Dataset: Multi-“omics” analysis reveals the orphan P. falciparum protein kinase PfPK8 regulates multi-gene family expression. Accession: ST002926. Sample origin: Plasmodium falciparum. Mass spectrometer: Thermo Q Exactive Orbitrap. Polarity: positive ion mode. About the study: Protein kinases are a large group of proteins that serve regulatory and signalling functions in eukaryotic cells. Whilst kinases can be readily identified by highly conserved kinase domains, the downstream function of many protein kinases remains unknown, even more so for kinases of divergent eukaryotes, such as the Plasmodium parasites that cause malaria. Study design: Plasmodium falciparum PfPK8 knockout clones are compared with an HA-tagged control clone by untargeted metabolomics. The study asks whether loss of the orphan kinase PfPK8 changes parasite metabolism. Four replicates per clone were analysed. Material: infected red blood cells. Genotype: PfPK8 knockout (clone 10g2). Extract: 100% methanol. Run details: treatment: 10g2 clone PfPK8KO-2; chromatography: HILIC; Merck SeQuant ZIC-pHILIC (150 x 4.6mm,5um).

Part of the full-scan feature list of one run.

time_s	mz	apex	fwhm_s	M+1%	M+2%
465	862.623	3.1e5	7	-	-
465	192.138	2.8e5	40	-	-
466	428.373	1.1e6	5	-	-
466	198.149	1.0e6	10	-	-
466	138.091	9.3e5	6	-	-
466	667.510	9.2e5	5	-	-
466	195.123	9.2e5	8	-	-
466	508.376	8.0e5	7	-	-
466	202.144	6.8e5	5	-	-
466	478.293	6.5e5	5	-	-
466	314.244	6.2e5	6	-	-
466	422.410	6.2e5	5	-	-
466	428.311	4.5e5	4	-	-
466	357.283	4.5e5	36	-	-
466	389.291	4.0e5	3	-	-
467	520.340	1.2e6	6	-	-
467	475.325	1.1e6	3	-	-
467	583.324	9.9e5	6	-	-
467	467.324	9.6e5	6	-	-
467	526.313	9.6e5	6	-	-
467	439.327	8.1e5	5	-	-
467	315.228	6.9e5	6	-	-
467	524.301	6.2e5	5	-	-
467	555.412	4.5e5	4	-	-
467	510.355	3.8e5	6	-	-
467	187.144	3.6e5	7	-	-
467	210.149	2.7e5	9	-	-
467	354.238	2.6e5	8	-	-
468	711.501	1.3e6	5	-	-
468	695.506	1.3e6	5	-	-
468	113.334	1.3e6	6	-	-
468	124.087	1.2e6	16	-	-
468	677.495	1.2e6	5	-	-
468	457.339	1.1e6	5	-	-
468	168.123	1.1e6	5	-	-
468	230.140	1.0e6	14	-	-
468	169.876	8.9e5	5	-	-
468	324.228	8.7e5	5	-	-
468	693.492	7.7e5	6	-	-
468	396.395	6.8e5	5	-	-
468	510.392	6.7e5	7	-	-
468	100.112	5.8e5	5	-	-
468	137.344	4.2e5	4	-	-
468	473.334	3.8e5	7	-	-
468	257.150	3.5e5	6	-	-
468	244.263	3.4e5	5	-	-
468	494.360	2.6e5	8	-	-
468	272.197	1.3e6	6	-	-
468	239.139	1.3e6	7	-	-
468	203.139	1.2e6	6	-	-
468	334.259	1.2e6	5	-	-
468	130.086	1.1e6	5	-	-
468	482.360	1.1e6	6	-	-
468	326.378	1.1e6	6	-	-
468	244.154	1.0e6	9	-	-
468	423.431	9.7e5	6	-	-
468	272.295	9.7e5	5	-	-
468	566.427	8.7e5	5	91	-
468	357.238	8.0e5	6	-	-
468	270.316	8.0e5	5	-	-
468	134.081	7.9e5	3	-	-
468	500.271	7.7e5	5	-	-
468	640.906	5.9e5	7	-	-
468	368.425	3.5e5	5	-	-
468	343.305	3.4e5	6	-	-
468	211.144	3.1e5	7	-	-
468	139.050	2.9e5	5	-	-
468	215.129	2.4e5	10	-	-
469	636.335	1.3e6	6	48	-
469	189.123	1.3e6	23	-	-
469	360.363	1.0e6	5	-	-
469	330.336	7.8e5	7	-	-
469	456.245	6.9e5	5	-	-
469	214.253	6.5e5	8	-	-
469	525.881	5.9e5	4	-	-
469	393.223	5.9e5	6	-	-
469	343.223	4.9e5	7	-	-
469	437.312	2.0e5	6	-	-
470	299.711	1.3e6	6	38	-
470	339.251	9.9e5	6	-	-
470	258.181	7.0e5	5	-	-
470	85.064	6.5e5	5	-	-
470	227.676	6.2e5	6	-	-
470	314.280	5.9e5	56	-	-
470	465.345	5.9e5	6	-	-
470	470.322	5.4e5	6	-	-
470	788.674	5.2e5	21	45	-
470	325.358	4.9e5	7	-	-
470	256.639	4.3e5	6	-	-
470	188.128	4.1e5	5	-	-
470	226.180	4.0e5	6	-	-
470	284.295	3.7e5	6	-	-
470	351.250	3.4e5	5	-	-
470	97.684	2.2e5	5	-	-
471	124.039	7.4e5	11	-	-
471	732.553	7.2e5	44	-	-
471	442.266	6.7e5	9	-	-
471	669.938	6.7e5	10	80	-
471	748.578	5.1e5	46	-	-
471	347.249	3.5e5	6	-	-
